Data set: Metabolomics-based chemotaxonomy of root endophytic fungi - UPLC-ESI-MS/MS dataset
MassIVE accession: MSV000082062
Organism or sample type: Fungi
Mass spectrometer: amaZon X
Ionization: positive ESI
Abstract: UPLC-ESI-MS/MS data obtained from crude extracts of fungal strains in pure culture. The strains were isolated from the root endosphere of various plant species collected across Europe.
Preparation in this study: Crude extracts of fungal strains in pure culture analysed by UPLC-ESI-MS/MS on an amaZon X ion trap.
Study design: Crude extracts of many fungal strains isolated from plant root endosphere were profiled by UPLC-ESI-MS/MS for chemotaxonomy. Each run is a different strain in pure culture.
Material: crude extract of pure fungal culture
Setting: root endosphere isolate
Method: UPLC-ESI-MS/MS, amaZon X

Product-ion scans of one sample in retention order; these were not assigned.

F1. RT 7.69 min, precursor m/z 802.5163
{"peaks": [[785.3400, 100], [784.3695, 81], [407.0443, 44], [783.2705, 37], [784.8977, 32], [419.9334, 30], [767.2698, 29], [454.9793, 26], [416.9524, 25], [625.1782, 24], [782.7370, 24], [403.0843, 23], [425.8038, 22], [450.0229, 22], [793.2767, 21], [483.0295, 21], [739.3530, 20], [404.9870, 20], [407.9526, 18], [419.0096, 18], [266.0531, 17], [420.9801, 17], [250.0845, 17], [783.0593, 16], [715.1469, 16], [766.3304, 16], [556.1160, 15], [388.8032, 15], [421.3071, 14], [766.4962, 14], [458.0532, 14], [388.1478, 13], [748.4652, 13], [318.8110, 13], [747.4373, 13], [311.7487, 13]]}

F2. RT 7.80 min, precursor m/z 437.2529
{"peaks": [[302.9304, 100], [419.0535, 68], [417.8344, 33], [303.9240, 22], [271.1160, 21], [406.9948, 19], [293.0066, 19], [258.9809, 18], [419.9873, 18], [303.1047, 15], [393.0459, 14], [390.9704, 13], [335.0789, 13], [267.8347, 11], [285.0917, 11], [229.8964, 10], [366.0239, 9], [320.9281, 9], [267.0200, 8], [377.9592, 8], [293.9289, 8], [416.9095, 7], [243.0589, 7], [231.0215, 7], [169.1155, 7], [330.9721, 7], [322.0217, 7], [195.0821, 7], [392.0542, 6], [274.9593, 6], [400.9814, 6], [279.8647, 6], [159.0214, 5], [248.8970, 5], [186.8643, 4], [340.0523, 4]]}

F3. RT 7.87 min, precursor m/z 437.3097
{"peaks": [[302.9962, 100], [390.9225, 19], [396.7721, 12], [349.0159, 8], [317.0531, 8], [376.8987, 7], [311.9286, 6], [420.8980, 5], [417.2099, 4], [304.1046, 4], [244.0532, 3], [296.8031, 3], [406.9908, 3], [418.9275, 2], [338.8607, 1], [419.1527, 1]]}

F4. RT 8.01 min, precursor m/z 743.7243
{"peaks": [[318.1544, 100], [423.0408, 77], [726.3135, 24], [675.1244, 20], [512.0413, 18], [423.8696, 16], [725.3953, 14], [219.9323, 11], [319.0900, 10], [395.0209, 9], [470.1682, 9], [422.2827, 8], [493.7453, 8], [396.0040, 8], [724.2329, 7], [425.0750, 7], [317.0092, 7], [727.2347, 7], [481.0993, 6], [696.9797, 6], [631.3230, 6], [343.9592, 6], [724.4194, 6], [473.0220, 5], [372.9906, 5], [676.2135, 5], [571.9916, 5], [688.1166, 5], [657.0218, 5], [408.9600, 5], [423.4991, 5], [312.9000, 5], [661.2138, 5], [424.3844, 4], [529.0844, 4], [368.1837, 4]]}

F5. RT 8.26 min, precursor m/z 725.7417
{"peaks": [[476.0697, 100], [706.2513, 30], [477.0485, 28], [708.3002, 13], [449.9283, 13], [478.0666, 12], [665.2722, 12], [705.7595, 11], [707.3347, 11], [294.2958, 11], [453.9167, 10], [691.5237, 10], [709.5417, 9], [589.0845, 9], [340.3347, 9], [399.9593, 8], [266.2407, 8], [312.1168, 8], [609.0865, 8], [709.3149, 7], [350.0532, 7], [709.1357, 7], [463.9285, 6], [276.1182, 6], [286.1155, 6], [379.8972, 5], [454.9906, 5], [328.0352, 5], [318.1470, 5], [290.9590, 5], [438.2099, 5], [324.9822, 5], [642.3354, 5], [489.9594, 5], [516.2719, 5], [611.0767, 5]]}

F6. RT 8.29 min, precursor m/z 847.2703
{"peaks": [[714.2792, 100], [450.9086, 81], [405.9771, 77], [449.9800, 54], [451.9296, 53], [406.9365, 46], [715.2680, 30], [803.2794, 27], [829.3369, 26], [827.2858, 25], [828.3198, 24], [830.2158, 18], [299.9243, 16], [433.9222, 15], [454.9831, 14], [804.2947, 14], [300.8675, 14], [452.9471, 13], [407.9447, 12], [802.3065, 12], [789.2869, 12], [758.2651, 12], [759.3322, 12], [432.9233, 11], [301.9733, 11], [757.9883, 11], [387.9956, 10], [435.0125, 10], [389.8903, 10], [830.4277, 10], [404.9564, 9], [347.9680, 9], [784.3210, 9], [692.2396, 9], [449.0226, 8], [403.9390, 8]]}

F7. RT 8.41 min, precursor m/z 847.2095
{"peaks": [[450.9578, 100], [406.9337, 71], [405.9429, 59], [714.2980, 56], [451.9107, 52], [449.9418, 50], [299.8980, 27], [407.9419, 27], [715.2867, 25], [803.2874, 25], [388.9207, 23], [404.9969, 18], [300.9334, 17], [433.9278, 16], [695.2122, 15], [454.9289, 14], [432.9102, 14], [827.3178, 14], [830.3544, 13], [696.1797, 12], [829.3669, 12], [449.0025, 12], [403.9357, 11], [452.9738, 11], [789.1931, 10], [455.1235, 10], [812.4627, 9], [828.5256, 9], [321.9987, 9], [758.2292, 9], [380.0536, 9], [361.9759, 9], [804.3301, 8], [348.9896, 8], [317.9648, 8], [802.3179, 8]]}

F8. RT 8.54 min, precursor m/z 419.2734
{"peaks": [[269.0511, 100], [267.9749, 65], [266.9556, 35], [375.0572, 33], [197.0428, 28], [269.9971, 25], [183.8961, 21], [184.8989, 13], [373.0295, 12], [359.9905, 11], [210.9308, 11], [374.0391, 9], [375.9691, 9], [184.0436, 8], [233.8663, 5], [230.8953, 4], [272.9907, 4], [385.8657, 3], [390.0841, 3], [185.1520, 2], [402.9895, 2], [305.0830, 2], [264.9587, 2], [388.8644, 1], [245.0835, 1], [211.8955, 1], [197.8961, 1]]}

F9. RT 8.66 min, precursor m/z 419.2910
{"peaks": [[375.1475, 100], [268.9907, 80], [267.9867, 68], [266.9280, 58], [184.0215, 49], [252.9586, 42], [361.1160, 37], [372.9593, 35], [375.9283, 28], [240.8339, 28], [237.0529, 24], [298.1464, 23], [332.9577, 13], [402.9792, 4]]}

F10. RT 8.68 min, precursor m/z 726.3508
{"peaks": [[330.1091, 100], [709.1902, 59], [707.2639, 37], [690.2852, 31], [708.3046, 30], [673.0237, 29], [470.1349, 24], [458.1150, 22], [699.8974, 20], [644.0429, 20], [691.3655, 18], [611.9003, 18], [688.2722, 16], [239.9901, 15], [516.1467, 14], [395.2441, 14], [625.3345, 14], [343.0223, 12], [270.8032, 12], [338.1154, 12], [400.3048, 12], [476.0996, 12], [642.7718, 12], [630.0217, 11], [526.8479, 11], [283.2408, 11], [324.8562, 11], [281.0751, 10], [471.1155, 10], [472.2721, 10], [677.3678, 10], [513.0527, 10], [673.3445, 9], [651.1777, 9], [656.3972, 9], [314.0863, 9]]}

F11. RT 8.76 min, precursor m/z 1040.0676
{"peaks": [[520.1813, 100], [502.2282, 45], [521.1580, 33], [503.2390, 14], [522.3020, 13], [703.3221, 12], [704.3223, 11], [703.1449, 8], [453.9265, 7], [639.2277, 7], [1021.4603, 6], [695.1245, 6], [534.2203, 6], [1020.3326, 5], [1020.5754, 5], [1029.3683, 5], [953.2795, 5], [644.3477, 5], [449.9049, 5], [984.6373, 5], [754.2653, 5], [583.0117, 5], [695.4883, 5], [1022.4047, 5], [976.3668, 5], [858.2434, 5], [463.0911, 5], [1023.3430, 4], [638.2676, 4], [423.0490, 4], [807.0215, 4], [782.3347, 4], [320.1782, 4], [751.1466, 4], [443.0221, 4], [974.0866, 4]]}

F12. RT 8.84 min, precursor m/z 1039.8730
{"peaks": [[1022.5461, 100], [644.3001, 54], [598.1921, 42], [639.2300, 35], [1021.5288, 35], [496.0788, 33], [996.4911, 33], [1020.5450, 33], [1006.3357, 32], [810.8973, 28], [899.5847, 27], [975.3041, 26], [518.0218, 24], [993.3019, 24], [566.1100, 23], [714.9592, 23], [873.4915, 23], [940.6470, 22], [957.3417, 22], [562.9906, 22], [1002.2346, 22], [574.1401, 22], [780.9598, 22], [459.0036, 22], [648.4915, 22], [567.1429, 22], [642.1224, 21], [550.2393, 21], [928.4568, 20], [584.9290, 20], [352.8663, 20], [669.4167, 20], [608.3179, 19], [641.3030, 19], [954.9295, 18], [407.9282, 18]]}
